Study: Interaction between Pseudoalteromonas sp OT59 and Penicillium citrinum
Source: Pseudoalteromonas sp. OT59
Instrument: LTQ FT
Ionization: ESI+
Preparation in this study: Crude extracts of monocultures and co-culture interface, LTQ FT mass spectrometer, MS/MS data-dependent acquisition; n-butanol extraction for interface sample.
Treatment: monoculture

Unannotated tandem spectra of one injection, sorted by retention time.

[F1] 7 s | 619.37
498.8559 72
499.4855 999
539.4681 122
560.3673 151

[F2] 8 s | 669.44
537.3300 85
550.7240 191
552.4747 207
553.1725 87
555.2683 192
556.3092 107
608.5810 100
610.3232 153
611.0992 140
624.2987 182
625.1958 288
632.2515 122
650.3567 999
651.3776 353

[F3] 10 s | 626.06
509.2244 191
510.3456 999
512.3577 203
533.3153 776
545.2261 314
551.2999 467
553.3164 254
567.1616 383
568.2323 333
581.3047 263
589.3397 418
607.3036 364
608.1898 701
609.1328 192

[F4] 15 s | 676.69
510.3832 152
555.5090 237
557.7433 73
560.4254 999
562.3613 85
616.4683 71
617.6089 90
618.3490 168
631.4202 111
639.6177 72
640.2734 101
657.2832 141
658.4038 204
659.4303 87

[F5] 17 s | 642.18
437.3676 223
482.3083 212
510.3591 889
526.2163 176
528.4157 514
561.4600 163
583.2904 341
584.2877 157
596.7784 147
597.4692 203
605.3906 189
623.2978 569
624.2300 999
625.2514 188

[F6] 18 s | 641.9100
437.3304 148
482.4240 131
510.4353 478
522.8845 106
525.0797 123
526.2622 113
527.3047 118
528.3481 365
583.1462 251
597.1676 213
605.2743 253
623.2710 506
624.2403 999
625.3399 226

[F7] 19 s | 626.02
494.3925 283
509.1501 269
510.4197 999
533.3182 769
551.2360 455
553.1986 280
567.1862 470
568.3850 215
581.3908 350
589.2515 469
590.2996 230
595.5963 195
607.1663 455
608.2765 485

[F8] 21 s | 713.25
560.4381 569
595.2500 212
596.2703 305
598.2859 324
599.3290 598
652.3783 252
653.5798 568
654.3907 526
655.4274 366
668.5380 416
674.1028 282
676.3190 388
694.3987 823
695.4258 999

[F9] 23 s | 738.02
615.4703 123
616.6085 884
617.5229 200
623.2895 136
665.3087 467
666.2472 999
679.2953 121
693.4037 93
694.2871 139
709.2131 159
718.3710 80
719.3475 186
720.2858 176
721.2974 92

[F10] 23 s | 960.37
801.2125 57
828.4344 47
829.3152 183
830.2136 301
845.2253 52
846.2498 221
847.2003 999
882.2115 76
916.2756 120
942.2994 83
943.2604 78

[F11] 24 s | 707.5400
507.4941 60
523.2930 51
524.2275 47
560.5535 153
587.5012 999
588.6230 55
591.3038 49
648.3430 52
649.3112 68
663.2514 64
670.5401 66
688.3610 161
689.3031 153
690.2766 255

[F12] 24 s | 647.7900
494.3738 94
516.0906 58
517.3040 88
519.4495 71
527.4593 999
529.0297 119
531.1591 101
567.5933 138
589.3603 93
603.5595 74
611.1091 124
628.9058 112
629.5856 179
630.4434 114

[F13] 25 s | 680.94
507.5071 269
544.5468 372
560.4596 711
562.3423 349
563.3889 206
564.4996 228
602.2271 219
609.1931 347
622.4170 439
636.2847 379
637.2294 999
662.2296 757
663.3855 494
664.3568 264

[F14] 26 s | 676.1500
503.3560 134
510.3857 200
555.4729 819
559.7340 167
560.4548 999
595.4767 159
616.2299 144
617.2917 208
618.3862 157
631.3405 149
639.0020 173
640.2014 124
657.3585 213
658.2468 503

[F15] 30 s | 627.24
510.4333 999
511.3480 108
534.3770 115
552.2894 44
566.4747 57
568.3087 133
569.3521 111
582.2465 64
583.1921 68
588.3992 45
590.3624 94
591.2980 44
608.0813 123
609.1855 209

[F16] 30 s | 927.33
796.4948 53
807.8528 88
810.4420 78
812.2634 154
813.3473 95
814.3009 70
866.5702 61
868.3885 259
882.3177 70
888.3708 258
890.2850 999
891.5994 61
908.9152 214
909.6594 52

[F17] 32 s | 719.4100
536.1989 458
599.6260 530
600.8180 206
602.3388 284
604.2656 233
658.2888 242
660.2996 371
674.3492 337
675.3591 195
682.3013 210
688.2893 229
700.2753 627
701.2545 999
702.1279 415

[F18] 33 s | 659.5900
529.6186 319
541.0919 519
543.2120 599
545.4905 379
588.2446 458
600.6197 320
601.3137 684
613.9226 294
614.5961 825
615.5287 378
623.3313 799
640.4086 926
641.4689 999
642.4170 387

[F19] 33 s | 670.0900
537.2535 125
551.2321 130
552.8677 190
556.3723 188
609.5927 145
610.7203 147
611.5696 193
625.4448 185
626.3231 237
633.2911 352
634.3412 193
651.4196 730
652.4024 999
660.1592 149

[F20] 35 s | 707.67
507.4028 116
560.4677 277
561.4343 57
586.6586 91
587.5852 999
591.0215 44
649.2781 75
663.4760 72
671.3354 55
688.3273 158
689.3496 105
690.3186 166

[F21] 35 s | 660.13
459.3896 317
541.1323 333
543.2423 352
546.3552 340
588.2448 495
599.4800 340
600.7556 439
601.4977 765
615.3958 714
616.1695 492
623.3379 579
624.3245 373
641.3000 989
642.3388 999

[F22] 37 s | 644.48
512.3413 317
526.0283 262
527.4399 369
528.2151 317
530.2231 287
583.5032 314
585.4213 447
586.4014 320
599.4838 297
600.4944 303
607.2041 291
608.3194 341
625.4784 999
626.4885 868

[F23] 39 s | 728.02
540.4312 306
597.3354 268
608.9603 409
610.9644 249
667.2789 244
668.4527 291
669.3649 395
670.6271 368
683.4304 321
691.0779 318
708.6638 261
709.3892 999
710.2716 780
711.2626 315

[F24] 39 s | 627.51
509.0067 96
510.4116 999
511.4329 424
513.1712 157
534.3325 342
546.5468 123
567.1825 105
568.2960 163
569.2976 202
582.3809 111
591.1987 160
608.3746 279
609.2357 311
610.1461 181

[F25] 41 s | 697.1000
514.2155 224
576.3132 177
579.9556 325
600.3157 310
636.3446 339
638.3040 440
639.3575 285
652.3750 420
653.4005 274
655.7151 225
660.1152 387
678.3763 999
679.3210 628
680.3467 283

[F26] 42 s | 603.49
483.5194 999
486.7892 132
523.5876 256
544.7999 86
545.4997 106
556.4843 56
557.5631 56
558.5806 108
559.6354 55
565.4265 47
567.3702 176
573.4196 47
584.4446 108
585.3539 176

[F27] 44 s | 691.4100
571.4688 443
573.1396 160
574.4471 220
621.2698 187
630.4194 187
632.3893 295
633.2853 220
646.3058 224
647.2600 205
652.3999 192
654.1898 324
672.2935 999
673.2893 746
674.3536 255

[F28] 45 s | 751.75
630.5242 189
631.5157 999
632.6023 141
678.1965 808
679.2410 371
680.3886 615
692.3784 203
693.1993 134
706.2538 182
707.4358 203
708.4268 237
732.3730 220
733.3873 279
734.3535 280

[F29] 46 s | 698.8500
510.3552 999
511.4726 628
515.2206 240
533.3660 484
568.3517 450
582.3541 258
584.7089 272
585.3357 776
640.3489 316
654.3354 748
655.2534 389
679.4172 364
680.3499 927
681.3923 408

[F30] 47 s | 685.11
501.4326 266
519.2623 190
533.4875 448
568.0060 421
571.2859 235
612.3461 185
626.3381 649
627.4006 223
640.2427 278
641.2524 439
648.2338 474
666.2679 999
667.2389 679
668.2908 224
